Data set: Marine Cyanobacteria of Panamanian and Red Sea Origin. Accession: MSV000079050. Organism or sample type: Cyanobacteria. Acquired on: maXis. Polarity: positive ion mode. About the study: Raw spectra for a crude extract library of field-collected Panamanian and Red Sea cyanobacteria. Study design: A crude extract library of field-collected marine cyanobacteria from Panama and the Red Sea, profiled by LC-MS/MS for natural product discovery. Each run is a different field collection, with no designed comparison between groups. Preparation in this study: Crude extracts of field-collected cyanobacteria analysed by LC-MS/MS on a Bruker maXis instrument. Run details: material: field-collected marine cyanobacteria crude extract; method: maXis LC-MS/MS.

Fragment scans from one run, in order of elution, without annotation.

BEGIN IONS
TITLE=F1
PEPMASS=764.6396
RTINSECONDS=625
236.1521 17
292.2975 18
310.3076 11
401.2784 12
405.3312 20
407.2733 13
483.3843 11
497.2871 10
500.3925 25
501.3987 28
588.5182 26
590.5439 10
762.6091 11
764.6400 100
END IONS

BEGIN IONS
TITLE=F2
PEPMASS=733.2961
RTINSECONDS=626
120.0880 7
173.1354 7
322.0888 7
355.1183 11
381.2973 11
507.1700 18
508.1736 7
551.1672 19
552.1642 9
599.2648 7
629.2844 23
730.4824 24
731.4758 11
733.2931 100
END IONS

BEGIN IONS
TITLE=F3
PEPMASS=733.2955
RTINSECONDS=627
322.0862 8
500.3912 8
551.1665 15
552.1617 8
557.4393 18
597.2523 9
629.2811 10
630.2911 9
641.2484 10
673.2845 9
689.3089 9
690.3080 9
730.4711 10
733.2956 100
END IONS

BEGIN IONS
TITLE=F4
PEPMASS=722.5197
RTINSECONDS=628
104.0336 10
140.0352 19
158.0449 31
159.0464 7
176.0558 100
177.0593 11
363.2674 9
365.3002 19
381.2946 7
706.5504 7
718.4697 8
719.4977 12
720.5037 7
722.5193 39
END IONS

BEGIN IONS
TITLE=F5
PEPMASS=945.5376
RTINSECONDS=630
185.0655 5
189.0831 5
477.3549 6
482.3387 5
485.3707 7
515.2745 6
523.3578 6
537.4620 6
566.2446 7
587.2272 100
588.2278 28
589.2324 11
606.2407 5
942.5094 5
END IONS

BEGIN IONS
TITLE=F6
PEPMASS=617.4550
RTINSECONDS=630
221.1331 7
223.1488 5
237.1497 6
306.2782 12
314.1817 5
339.0422 9
381.2794 6
520.2420 5
614.4579 8
615.3391 5
615.4072 12
615.4559 5
615.5048 6
617.4573 100
END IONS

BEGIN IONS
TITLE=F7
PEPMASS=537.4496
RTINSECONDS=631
371.0960 7
417.3707 26
418.3794 7
434.2444 6
435.2551 14
436.2488 6
506.2292 6
507.2764 6
508.2737 7
518.4924 8
535.2714 60
535.3304 16
535.4432 7
537.4495 100
END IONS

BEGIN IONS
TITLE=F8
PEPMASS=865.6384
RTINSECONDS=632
280.2441 13
337.2363 9
418.1594 10
425.3094 9
453.3211 10
454.3237 10
503.3698 14
587.2257 10
633.4692 22
634.4704 14
749.5443 21
863.5765 8
863.6341 11
865.6390 100
END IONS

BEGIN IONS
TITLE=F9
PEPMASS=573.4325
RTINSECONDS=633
105.0703 6
121.0074 6
149.0994 7
237.1715 10
271.2569 5
445.4106 6
454.4466 9
551.3561 6
570.4017 9
571.4085 11
573.4370 100
END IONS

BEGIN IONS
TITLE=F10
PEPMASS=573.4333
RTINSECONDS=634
111.0836 8
153.0766 8
159.1088 6
167.0377 8
177.1249 7
190.0882 8
235.1297 8
386.1591 8
411.3344 8
422.3109 6
445.1123 9
571.4138 20
571.4785 12
573.4337 100
END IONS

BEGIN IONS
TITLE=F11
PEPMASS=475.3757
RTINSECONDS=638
119.0875 8
153.0519 8
153.0839 9
161.0917 7
161.1326 7
165.0926 19
183.1227 8
199.1350 8
387.3676 9
417.3684 19
418.3764 13
443.4222 10
473.3417 10
475.3744 100
END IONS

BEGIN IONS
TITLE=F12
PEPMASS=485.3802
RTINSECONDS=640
159.0465 8
176.0970 6
238.1448 7
243.1161 5
289.1288 6
292.1153 5
311.2960 4
355.0793 11
385.2253 8
442.3442 6
468.4543 7
482.4509 6
483.2846 8
485.3785 100
END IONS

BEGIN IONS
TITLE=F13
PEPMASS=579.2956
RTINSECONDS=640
128.0620 11
145.1047 15
157.1001 15
183.1199 15
195.1147 17
197.1348 12
217.1665 12
449.2322 17
461.2287 15
492.3568 28
533.2527 20
550.2618 11
577.2711 22
579.2938 100
END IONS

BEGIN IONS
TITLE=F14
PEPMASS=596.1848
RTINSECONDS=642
209.1330 8
466.1216 10
481.1473 10
494.1496 43
495.1505 17
496.1498 26
522.1561 8
550.1777 13
551.1851 10
567.1382 13
568.1478 9
568.1918 21
570.1867 16
596.1832 100
END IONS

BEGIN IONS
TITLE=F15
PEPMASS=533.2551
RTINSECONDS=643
426.4269 7
433.2346 8
435.2555 9
449.2592 8
461.2612 8
462.2778 7
474.2289 7
504.2015 7
505.2606 13
519.2417 7
530.3983 8
530.4644 12
531.5030 16
533.2537 100
END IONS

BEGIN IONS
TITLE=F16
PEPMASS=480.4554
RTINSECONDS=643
121.1007 6
173.0961 5
177.1019 3
179.1000 5
210.1265 7
242.1107 4
258.1266 6
379.3239 4
441.3390 3
443.4256 11
444.4293 6
463.3956 4
478.4380 28
480.4558 100
END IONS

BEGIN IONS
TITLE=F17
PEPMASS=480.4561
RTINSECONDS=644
147.1074 5
174.1312 4
201.0503 6
223.0648 6
247.1313 4
256.1993 3
290.6882 5
312.1784 4
326.2836 3
354.3146 4
443.4249 7
477.3226 5
478.4396 20
480.4553 100
END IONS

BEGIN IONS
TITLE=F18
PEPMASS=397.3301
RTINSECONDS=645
46.9407 8
99.0824 8
109.1051 8
174.9641 8
175.0129 6
197.1223 8
213.1686 8
251.1786 7
339.3127 6
359.2903 6
395.1758 7
395.2863 10
395.3328 6
397.3290 100
END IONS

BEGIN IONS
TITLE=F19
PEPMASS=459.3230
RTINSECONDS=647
129.0657 7
135.8519 6
161.1303 6
165.0936 9
187.0713 6
188.1057 6
197.1058 6
203.1093 6
219.1447 6
225.0396 8
298.1138 6
443.2866 13
457.3475 9
459.3267 100
END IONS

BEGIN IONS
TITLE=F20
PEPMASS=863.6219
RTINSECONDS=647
177.0804 11
177.1704 7
209.1914 6
277.2137 5
278.2228 6
306.0988 7
317.2064 14
411.3124 6
460.3135 5
631.4547 36
632.4543 6
747.5380 16
748.5423 10
863.6226 100
END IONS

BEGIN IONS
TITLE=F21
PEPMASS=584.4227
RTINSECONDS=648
119.0852 51
131.0870 53
133.1010 44
145.1030 57
147.1174 42
157.1009 61
171.1158 39
185.1322 49
209.1355 45
211.1469 40
222.1420 53
492.3561 46
504.3561 87
584.4205 100
END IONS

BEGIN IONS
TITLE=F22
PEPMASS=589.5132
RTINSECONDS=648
119.0848 5
139.0401 7
156.0884 4
297.2740 5
352.2775 6
445.7842 5
449.9974 5
461.2255 5
528.6607 5
568.5045 6
586.4391 7
586.4899 7
587.4057 13
589.5117 100
END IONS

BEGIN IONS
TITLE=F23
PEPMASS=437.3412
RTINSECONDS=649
91.0518 5
107.0841 6
109.1055 7
129.0657 7
135.0409 10
214.1361 7
217.1626 4
281.1836 7
401.3286 10
423.3566 7
434.3177 4
435.3368 8
437.3408 100
END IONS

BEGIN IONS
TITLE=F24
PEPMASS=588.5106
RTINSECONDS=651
97.0243 2
119.0832 4
121.1017 3
144.0931 3
157.0968 2
182.1173 3
209.1358 2
237.1128 2
251.1792 3
570.4951 2
571.3873 2
585.4175 5
586.4913 3
588.5094 100
END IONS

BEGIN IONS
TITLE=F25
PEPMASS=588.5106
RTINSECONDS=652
105.0695 2
109.1055 2
119.0869 2
149.1306 2
156.0881 2
159.1152 4
168.0852 2
210.1383 2
221.1300 2
568.4227 2
585.4306 3
586.4315 3
586.4955 3
588.5092 100
END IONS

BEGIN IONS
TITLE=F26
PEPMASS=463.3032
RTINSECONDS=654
147.1165 7
148.1198 5
161.1282 6
223.0641 5
242.2134 4
270.2386 7
381.3433 6
399.3658 5
409.3400 6
427.3572 16
428.3592 12
429.3640 6
445.3703 5
463.3038 100
END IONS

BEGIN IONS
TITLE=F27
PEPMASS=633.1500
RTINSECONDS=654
223.0630 18
225.0601 11
299.0682 11
356.0727 11
357.0646 14
372.1007 10
373.1000 23
374.0915 11
375.0903 9
447.1214 9
572.3903 14
630.4026 10
631.4315 11
633.1480 100
END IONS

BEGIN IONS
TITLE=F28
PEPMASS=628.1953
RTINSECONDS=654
223.0641 40
225.0435 26
267.0009 17
281.0483 20
285.0093 24
299.0627 37
355.0694 28
356.0692 16
359.0267 17
371.1028 100
372.1018 47
373.1001 24
445.1205 27
447.1151 12
END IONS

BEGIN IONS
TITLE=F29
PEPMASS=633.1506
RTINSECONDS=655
224.0636 6
266.9996 6
285.0090 6
286.0117 7
299.0658 10
300.0641 7
301.0633 7
356.0677 8
357.0667 12
371.1026 6
372.1007 8
373.0987 19
631.4343 8
633.1498 100
END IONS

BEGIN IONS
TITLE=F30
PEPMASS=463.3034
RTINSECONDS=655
242.2125 5
270.2432 12
323.2943 9
381.3594 9
399.3613 5
400.3626 6
427.3537 13
428.3587 6
429.3645 5
431.3854 6
445.3636 5
449.3954 6
461.3460 6
463.3035 100
END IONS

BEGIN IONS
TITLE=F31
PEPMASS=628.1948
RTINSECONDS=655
223.0642 40
225.0424 35
266.9990 16
281.0515 18
285.0106 22
299.0630 21
355.0702 41
356.0708 17
357.0678 13
371.1013 100
372.1009 38
373.1005 21
429.0887 13
445.1184 22
END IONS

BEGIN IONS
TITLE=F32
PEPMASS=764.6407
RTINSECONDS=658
123.1156 8
162.1363 8
236.1470 18
332.1179 8
365.2404 8
404.3100 8
417.3092 8
463.2901 8
482.3776 10
500.3947 54
501.3947 28
761.1711 8
761.5552 12
764.6379 100
END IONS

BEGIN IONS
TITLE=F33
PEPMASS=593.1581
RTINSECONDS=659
147.0624 16
149.0456 14
221.0849 19
268.0067 12
281.0479 14
285.0105 30
299.0627 28
355.0706 100
356.0685 52
357.0663 21
373.0798 16
400.9894 16
591.3221 13
591.3940 14
END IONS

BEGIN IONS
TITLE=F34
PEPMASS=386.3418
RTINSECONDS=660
97.1027 6
105.0706 27
122.0967 9
141.1646 6
146.1154 6
207.0351 11
209.0139 6
223.0616 16
225.0433 37
281.0521 12
297.0797 9
299.0602 14
308.0987 6
386.3418 100
END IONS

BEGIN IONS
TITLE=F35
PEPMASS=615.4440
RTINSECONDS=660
223.0628 46
266.9999 31
267.9988 26
285.0114 32
287.0080 26
355.0695 35
356.0700 59
357.0678 69
358.0705 27
371.1013 51
372.1030 85
373.0999 100
374.1019 32
615.4435 68
END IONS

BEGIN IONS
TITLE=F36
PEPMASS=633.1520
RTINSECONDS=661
223.0655 3
357.0691 4
371.1015 4
372.1013 4
373.1009 9
447.1203 3
459.2181 3
473.2334 4
549.2855 3
559.2701 37
560.2723 5
587.2645 11
619.2916 12
633.1501 100
END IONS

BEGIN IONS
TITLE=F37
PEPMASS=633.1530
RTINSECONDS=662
223.0628 3
301.0603 2
355.0693 2
356.0718 2
357.0678 2
371.1027 3
372.1019 4
373.0993 5
374.1000 2
447.1200 2
559.2700 7
587.2649 2
619.2924 3
633.1519 100
END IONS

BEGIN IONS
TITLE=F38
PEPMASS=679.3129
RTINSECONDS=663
227.1971 9
418.2727 7
535.2394 7
577.2736 23
578.2805 8
619.2922 9
620.2937 8
637.3011 41
638.3026 14
639.3111 8
675.4669 8
676.5334 7
677.4163 20
679.3121 100
END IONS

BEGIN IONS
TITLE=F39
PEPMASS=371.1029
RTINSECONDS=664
250.9678 8
265.0196 8
266.9995 40
267.9992 12
268.9806 20
281.0509 13
285.0099 67
286.0083 16
287.0080 11
299.0607 24
355.0710 100
356.0709 34
357.0667 26
371.1033 10
END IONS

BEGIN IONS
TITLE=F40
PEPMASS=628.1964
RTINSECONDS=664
207.0325 9
223.0640 44
225.0438 18
267.0000 14
281.0511 17
285.0108 21
297.0825 11
299.0629 19
355.0695 29
356.0695 13
371.1025 100
372.1026 29
373.0982 16
445.1195 17
END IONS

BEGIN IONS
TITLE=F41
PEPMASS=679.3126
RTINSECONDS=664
109.0638 11
245.1898 10
456.2966 10
577.2770 22
578.2835 10
617.4067 9
619.2902 15
637.3014 70
638.3044 22
675.4832 11
676.4474 10
677.4205 37
677.5591 14
679.3135 100
END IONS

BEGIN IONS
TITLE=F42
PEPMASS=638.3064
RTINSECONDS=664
559.2698 6
560.2742 5
619.2872 4
634.1499 5
635.1495 100
636.1489 61
638.3061 7
END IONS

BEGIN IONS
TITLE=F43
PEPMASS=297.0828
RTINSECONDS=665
123.1141 31
133.0998 34
149.1313 37
151.1135 26
163.1502 32
165.1231 28
175.1535 28
179.1776 34
217.1999 24
245.2269 100
249.2221 25
263.2367 84
264.2392 22
295.2667 51
END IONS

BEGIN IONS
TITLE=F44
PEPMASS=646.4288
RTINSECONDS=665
223.0955 10
234.1486 13
262.1463 11
291.1734 8
320.1505 13
321.1530 11
439.3643 8
474.2792 14
584.3966 9
587.4195 9
643.4210 9
643.4612 9
644.4083 50
646.4252 100
END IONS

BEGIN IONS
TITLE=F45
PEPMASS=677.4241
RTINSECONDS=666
207.0995 18
233.0788 11
279.0879 15
393.1597 11
505.2797 25
559.2627 10
565.2962 19
617.4007 10
637.2996 22
639.3066 12
663.4719 11
674.4576 15
675.4601 22
677.4239 100
END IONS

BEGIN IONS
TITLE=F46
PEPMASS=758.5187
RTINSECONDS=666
278.1781 10
367.2882 10
406.3435 11
435.2387 11
500.3986 12
591.3968 11
647.4502 17
673.5331 62
674.5450 22
675.5287 10
756.4790 11
756.5726 12
756.6142 11
758.5158 100
END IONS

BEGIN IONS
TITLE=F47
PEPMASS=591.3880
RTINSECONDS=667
119.0854 7
221.0830 7
267.0027 7
285.0132 6
308.2911 6
355.0722 39
356.0707 10
479.2654 18
480.2687 6
588.5107 86
589.3909 9
589.4481 6
589.5112 58
591.3868 100
END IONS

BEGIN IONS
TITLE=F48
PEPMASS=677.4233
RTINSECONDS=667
279.0819 15
280.0920 10
505.2780 29
506.2861 11
562.3219 9
565.2973 20
566.2979 13
617.3981 12
657.5145 9
673.5055 8
674.4653 14
675.4587 17
675.5521 16
677.4243 100
END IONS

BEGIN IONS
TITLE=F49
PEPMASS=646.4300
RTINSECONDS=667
207.1363 7
223.0944 7
234.1503 14
262.1399 7
274.1447 7
280.1530 8
303.1424 7
362.1550 9
472.2701 7
532.2899 8
537.2646 8
586.4061 14
644.4122 73
646.4262 100
END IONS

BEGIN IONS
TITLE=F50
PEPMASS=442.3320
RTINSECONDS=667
135.0432 31
139.1071 10
147.0809 8
147.1159 12
150.0991 7
151.1120 9
225.0335 9
299.0620 9
341.0190 14
359.0314 14
423.3547 8
439.3560 69
440.3600 100
442.3310 90
END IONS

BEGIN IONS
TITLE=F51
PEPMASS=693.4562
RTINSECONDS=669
171.1032 6
211.0949 10
227.1302 4
413.1759 4
435.1971 4
437.2113 13
483.3604 4
505.3473 13
506.3557 11
507.3547 5
633.4517 4
690.4393 7
691.4423 19
693.4551 100
END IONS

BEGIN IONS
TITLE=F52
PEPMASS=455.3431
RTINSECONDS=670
109.0979 10
123.1520 5
153.0557 100
154.0577 9
171.0654 31
283.1919 38
284.1923 8
375.1398 5
395.3150 7
401.3824 5
413.2954 5
436.3903 6
453.3347 8
455.3450 30
END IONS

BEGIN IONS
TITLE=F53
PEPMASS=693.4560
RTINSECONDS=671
211.0925 15
231.1704 7
284.2906 10
345.2634 8
437.2115 12
496.4795 13
505.3480 12
514.4851 7
679.5381 13
690.4197 8
690.4758 8
690.5175 12
691.5828 10
693.4563 100
END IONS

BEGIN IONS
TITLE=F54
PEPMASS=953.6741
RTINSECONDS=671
133.0835 5
185.1280 4
219.1270 4
243.1042 5
477.3215 12
478.3180 6
560.3820 6
591.3878 5
592.4328 6
949.7153 6
950.7211 4
951.6234 6
951.7344 5
953.6758 100
END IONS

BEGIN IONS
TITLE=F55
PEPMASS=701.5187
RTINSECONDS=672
140.0338 10
289.1951 8
325.1193 8
489.3714 17
528.4993 21
588.4352 25
589.4412 12
593.2727 9
682.5208 8
698.5042 12
699.4411 17
699.4937 11
699.5855 12
701.5237 100
END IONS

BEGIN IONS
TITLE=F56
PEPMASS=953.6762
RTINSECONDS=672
477.3149 5
479.3435 3
495.3548 3
503.4056 3
561.3790 2
591.3776 3
593.4460 3
607.2954 3
738.6326 4
949.7167 4
950.7434 3
951.6270 2
951.9048 3
953.6766 100
END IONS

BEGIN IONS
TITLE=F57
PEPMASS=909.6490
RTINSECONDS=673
161.1359 4
198.1458 5
339.2513 4
477.3135 7
478.3177 6
509.4454 6
517.3796 4
555.2155 4
635.3054 4
905.6929 5
906.7144 6
907.4995 4
907.6039 9
909.6494 100
END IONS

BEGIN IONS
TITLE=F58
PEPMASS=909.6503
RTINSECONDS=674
314.2065 3
319.2205 3
459.3691 3
477.3174 7
478.3224 3
517.3846 3
572.6705 3
905.6908 7
906.5567 5
906.7065 7
907.5959 3
907.6427 6
907.6946 6
909.6458 100
END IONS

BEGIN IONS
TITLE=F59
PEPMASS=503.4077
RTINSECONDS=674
164.1126 3
186.1316 2
201.0539 2
251.1609 2
277.2103 3
461.3403 3
468.4481 3
485.3646 2
486.4348 4
500.3986 2
500.4408 5
501.3665 4
501.4616 4
503.4068 100
END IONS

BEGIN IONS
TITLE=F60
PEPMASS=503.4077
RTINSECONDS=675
161.0897 3
201.0521 4
203.1006 2
206.0903 2
231.9931 2
311.2882 2
327.2776 2
403.3127 2
461.3396 3
462.3428 4
500.4000 2
501.3556 3
501.4404 3
503.4073 100
END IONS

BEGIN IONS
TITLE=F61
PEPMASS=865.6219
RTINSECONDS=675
118.0956 4
141.0985 4
237.2221 4
285.2479 5
411.3435 6
466.2360 4
477.3193 34
478.3271 8
479.3360 4
509.5114 10
593.2715 6
702.5387 7
863.5611 12
865.6230 100
END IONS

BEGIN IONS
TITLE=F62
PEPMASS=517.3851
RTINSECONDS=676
105.0718 13
154.0569 7
177.0907 12
179.0734 9
208.1196 8
224.2376 10
274.0904 11
335.1899 9
478.4437 8
514.4611 22
515.3461 26
515.4070 9
515.4529 15
517.3851 100
END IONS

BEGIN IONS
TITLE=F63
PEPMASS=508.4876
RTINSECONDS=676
95.0811 4
131.0820 4
149.0580 4
239.2401 4
267.1703 4
374.6544 4
413.2769 4
459.4202 4
467.3513 5
476.4517 3
505.4203 9
506.3966 7
506.4736 50
508.4866 100
END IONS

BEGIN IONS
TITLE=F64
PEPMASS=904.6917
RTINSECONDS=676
133.0848 55
205.2005 22
257.1755 24
312.2038 23
319.2289 46
477.3228 100
505.3147 33
624.3092 37
678.6284 25
847.5817 23
887.6566 28
901.5777 34
902.2528 23
904.6869 100
END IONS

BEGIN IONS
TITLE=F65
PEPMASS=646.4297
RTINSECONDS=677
216.1367 13
234.1486 10
262.1419 11
280.1532 25
302.1360 10
414.2609 12
474.2816 18
526.3879 12
559.2699 22
586.4077 13
587.4163 10
644.4136 16
644.5096 11
646.4294 100
END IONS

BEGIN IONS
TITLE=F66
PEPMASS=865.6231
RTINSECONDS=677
221.1480 4
329.2667 5
474.3560 3
477.3193 20
477.3832 4
478.3188 10
479.3200 4
508.4961 3
526.5150 3
593.2725 6
862.5924 4
862.6718 6
863.5554 9
865.6212 100
END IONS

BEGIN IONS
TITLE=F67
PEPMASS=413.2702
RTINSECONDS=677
95.0869 10
147.0760 8
159.1127 7
161.1326 6
186.0869 6
281.1013 6
301.1459 14
377.3738 6
394.4051 21
395.4082 7
411.1969 8
411.3452 17
411.3940 14
413.2667 100
END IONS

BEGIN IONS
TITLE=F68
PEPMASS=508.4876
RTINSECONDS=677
169.1013 2
256.2097 4
274.6928 3
354.3139 4
414.2922 3
453.3379 2
467.3495 3
475.4202 4
494.3660 2
505.3158 4
505.4119 6
506.4078 3
506.4698 36
508.4869 100
END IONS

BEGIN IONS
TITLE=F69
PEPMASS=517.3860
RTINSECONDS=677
121.0663 12
123.0416 7
125.1085 7
137.1329 7
144.0885 8
156.1380 8
171.0639 10
479.3646 7
503.1085 7
514.3586 8
514.4555 10
515.3613 10
515.4702 16
517.3860 100
END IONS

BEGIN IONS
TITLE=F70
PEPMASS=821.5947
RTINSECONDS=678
146.0936 4
200.0145 4
380.3178 7
381.3195 4
393.2891 4
439.3897 8
440.3795 5
737.6483 5
817.4633 5
817.6729 4
818.5748 5
818.6332 5
819.5559 23
821.5955 100
END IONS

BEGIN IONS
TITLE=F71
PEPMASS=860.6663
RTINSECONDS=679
177.1128 19
326.1705 25
346.2505 19
373.2616 22
471.3370 17
474.3549 39
508.5064 19
522.2143 22
583.2129 20
702.2695 18
738.4980 21
858.5277 28
858.6494 23
860.6667 100
END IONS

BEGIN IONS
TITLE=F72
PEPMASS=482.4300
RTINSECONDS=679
137.1320 9
147.1146 9
337.3092 24
338.3086 11
417.4117 14
427.3989 10
445.3979 13
446.4038 11
447.4174 9
463.4162 56
464.4240 27
479.3318 13
480.3312 11
480.4554 100
END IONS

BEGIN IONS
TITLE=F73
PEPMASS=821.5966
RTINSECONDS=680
116.0709 3
133.1003 4
259.1724 3
302.1307 2
380.3159 5
381.3199 3
413.2562 5
429.2421 5
430.2323 3
431.2830 3
817.5529 5
817.6328 3
819.5551 9
821.5916 100
END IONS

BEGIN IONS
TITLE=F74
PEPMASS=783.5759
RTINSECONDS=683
279.1546 3
301.1428 6
391.2812 24
392.2869 8
393.2981 100
394.3019 26
395.3059 4
413.2668 67
414.2690 17
415.2719 4
779.5820 4
780.5839 3
END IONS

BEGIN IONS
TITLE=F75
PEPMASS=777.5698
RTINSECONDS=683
201.1625 8
285.2190 7
301.1437 8
311.2577 49
312.2625 10
391.2831 56
392.2794 11
393.2947 25
413.2663 74
414.2689 9
474.3148 7
613.4810 11
757.5208 10
777.5695 100
END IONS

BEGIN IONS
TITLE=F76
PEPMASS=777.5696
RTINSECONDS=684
279.1633 5
301.1416 19
311.2580 25
359.2559 5
391.2815 61
392.2856 19
393.2946 7
413.2657 80
414.2692 24
473.3112 6
613.4863 8
614.4771 6
757.5234 7
777.5698 100
END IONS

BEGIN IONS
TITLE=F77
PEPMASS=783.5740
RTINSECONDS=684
301.1410 12
302.1427 5
391.2818 70
392.2849 22
393.2962 48
394.3015 8
413.2653 100
414.2690 42
415.2716 4
779.5718 3
781.2059 4
END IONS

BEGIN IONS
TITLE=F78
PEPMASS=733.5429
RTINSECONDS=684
144.1201 4
215.1439 4
229.1481 7
236.1477 12
380.3133 14
413.2648 5
439.3945 6
461.1478 4
474.3786 13
500.3946 11
502.4127 7
730.5746 5
731.4912 20
733.5431 100
END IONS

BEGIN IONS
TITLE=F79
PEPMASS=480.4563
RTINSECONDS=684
137.0596 5
145.1095 5
159.1179 4
161.1173 5
209.1449 6
215.1409 6
326.2801 6
462.4212 5
463.4108 5
464.4222 6
477.3148 13
477.3676 5
478.3183 8
480.4546 100
END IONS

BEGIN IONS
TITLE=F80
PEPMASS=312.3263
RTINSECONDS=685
170.0895 3
190.9774 3
256.2560 3
310.3080 2
312.3259 100
END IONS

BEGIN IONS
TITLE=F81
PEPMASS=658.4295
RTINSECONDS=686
150.1224 5
228.1378 7
246.1479 20
256.1432 6
274.1467 13
292.1518 15
293.1538 7
403.2107 6
427.2687 5
486.2824 11
538.3876 7
546.3049 9
598.4017 11
658.4284 100
END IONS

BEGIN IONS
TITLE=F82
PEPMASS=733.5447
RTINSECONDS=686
144.1024 2
207.0648 4
213.0457 3
380.3157 3
381.3134 2
396.4105 2
413.2610 4
472.3586 4
474.3765 8
500.3867 5
730.5533 3
731.1865 3
731.4985 5
733.5427 100
END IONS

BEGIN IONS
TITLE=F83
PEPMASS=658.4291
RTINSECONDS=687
219.1390 5
228.1371 11
246.1493 10
247.1301 6
256.1340 8
274.1439 12
292.1530 17
374.1572 5
426.2618 10
486.2811 15
546.3034 5
598.4051 10
599.4113 7
658.4267 100
END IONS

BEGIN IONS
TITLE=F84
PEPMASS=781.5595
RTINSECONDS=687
279.1577 5
301.1407 10
302.1486 6
339.7308 4
391.2827 72
392.2850 23
393.2880 6
409.2956 4
413.2647 100
414.2712 21
415.2730 6
428.2848 3
777.5742 7
778.5908 4
END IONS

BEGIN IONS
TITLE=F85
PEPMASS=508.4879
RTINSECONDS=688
148.0834 1
154.0574 1
160.1092 2
189.1528 1
248.0717 1
299.1375 1
354.3094 2
355.3239 1
382.3476 1
437.2338 1
506.3923 2
506.4709 16
506.5357 1
508.4879 100
END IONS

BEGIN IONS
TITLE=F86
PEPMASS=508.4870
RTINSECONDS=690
147.0868 2
174.1303 1
255.1225 2
270.2236 1
274.0867 2
323.2384 1
338.3466 1
354.3106 1
491.4144 1
505.3033 2
505.3590 1
506.3441 1
506.4717 12
508.4891 100
END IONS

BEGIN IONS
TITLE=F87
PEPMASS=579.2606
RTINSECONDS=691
133.0623 10
151.1116 11
161.1319 12
203.1430 16
246.1434 10
269.2195 10
503.2420 27
504.2448 12
508.2792 10
535.2697 19
536.2698 12
565.4744 10
577.3823 21
579.2595 100
END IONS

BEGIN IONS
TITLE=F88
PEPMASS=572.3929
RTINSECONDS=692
133.1020 7
202.1240 14
220.1353 8
230.1198 6
248.1300 25
266.1396 10
288.1216 11
400.2471 15
460.2668 18
477.3668 9
512.3737 13
569.4314 11
570.4995 7
572.3932 100
END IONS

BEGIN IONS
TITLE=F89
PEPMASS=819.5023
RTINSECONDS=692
360.2580 4
380.3163 7
481.4434 3
486.3544 15
487.3861 3
517.2791 35
518.2795 10
534.2825 3
543.2930 10
544.2921 6
737.6412 4
816.5497 4
817.5786 4
819.5011 100
END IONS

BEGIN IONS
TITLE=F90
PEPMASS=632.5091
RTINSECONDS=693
131.0869 16
159.1152 16
175.1452 19
183.1183 18
187.1487 17
247.2110 16
285.2252 19
306.2420 21
324.2562 21
325.2416 35
333.2409 42
575.2927 15
615.4964 17
632.5119 100
END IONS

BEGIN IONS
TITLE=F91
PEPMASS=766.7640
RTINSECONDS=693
109.1027 14
236.1494 16
338.3434 100
339.3462 39
375.4007 28
376.4030 13
393.4098 50
394.4100 11
411.4207 31
412.4205 10
429.4296 21
500.3960 18
501.3975 11
764.6393 49
END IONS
